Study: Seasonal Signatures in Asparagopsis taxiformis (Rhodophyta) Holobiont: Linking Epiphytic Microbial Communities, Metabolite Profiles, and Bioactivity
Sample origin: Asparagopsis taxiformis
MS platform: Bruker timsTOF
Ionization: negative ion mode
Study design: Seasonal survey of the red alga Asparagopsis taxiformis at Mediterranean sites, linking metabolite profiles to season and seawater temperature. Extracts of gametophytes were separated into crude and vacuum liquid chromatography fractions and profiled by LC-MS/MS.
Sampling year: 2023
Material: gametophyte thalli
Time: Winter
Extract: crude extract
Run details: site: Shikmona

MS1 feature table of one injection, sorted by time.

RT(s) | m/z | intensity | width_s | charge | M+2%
434 | 436.816 | 1.4e3 | 19 | - | -
435 | 422.905 | 4.1e3 | 7 | - | -
435 | 240.793 | 3.5e3 | 11 | - | -
435 | 383.244 | 3.4e3 | 13 | - | -
435 | 438.814 | 3.2e3 | 34 | - | -
435 | 420.908 | 3.0e3 | 6 | - | -
435 | 319.231 | 2.4e3 | 14 | - | -
435 | 522.735 | 2.1e3 | 32 | - | -
436 | 520.738 | 3.4e3 | 35 | - | -
436 | 295.228 | 2.8e3 | 12 | - | -
436 | 370.819 | 1.1e3 | 9 | - | -
437 | 440.811 | 2.5e3 | 38 | - | -
437 | 316.877 | 1.4e3 | 27 | - | -
439 | 128.933 | 4.1e3 | 39 | - | -
439 | 579.294 | 2.1e3 | 4 | - | -
439 | 204.914 | 1.5e3 | 28 | - | -
439 | 572.728 | 1.5e3 | 18 | - | -
439 | 214.835 | 1.3e3 | 10 | - | -
440 | 561.084 | 3.3e3 | 5 | - | -
440 | 559.087 | 2.4e3 | 5 | - | -
440 | 299.260 | 1.5e3 | 7 | - | -
440 | 218.831 | 1.1e3 | 10 | - | -
442 | 574.726 | 1.7e3 | 33 | - | -
443 | 273.870 | 2.5e3 | 5 | - | -
443 | 469.282 | 2.2e3 | 16 | - | -
443 | 244.200 | 1.6e3 | 40 | - | -
444 | 697.341 | 2.6e3 | 5 | - | -
444 | 529.800 | 1.5e3 | 8 | - | -
446 | 759.339 | 2.6e3 | 5 | - | -
446 | 679.337 | 1.4e3 | 5 | - | -
446 | 576.722 | 1.3e3 | 25 | - | -
447 | 318.892 | 2.9e3 | 7 | - | -
447 | 316.895 | 2.5e3 | 5 | - | -
447 | 184.864 | 1.6e3 | 62 | - | -
448 | 114.934 | 1.9e3 | 174 | - | -
449 | 653.302 | 3.2e3 | 5 | - | -
449 | 764.921 | 2.4e3 | 9 | - | -
449 | 734.911 | 2.2e3 | 12 | - | -
449 | 628.981 | 1.6e3 | 6 | - | -
449 | 372.817 | 1.3e3 | 22 | - | -
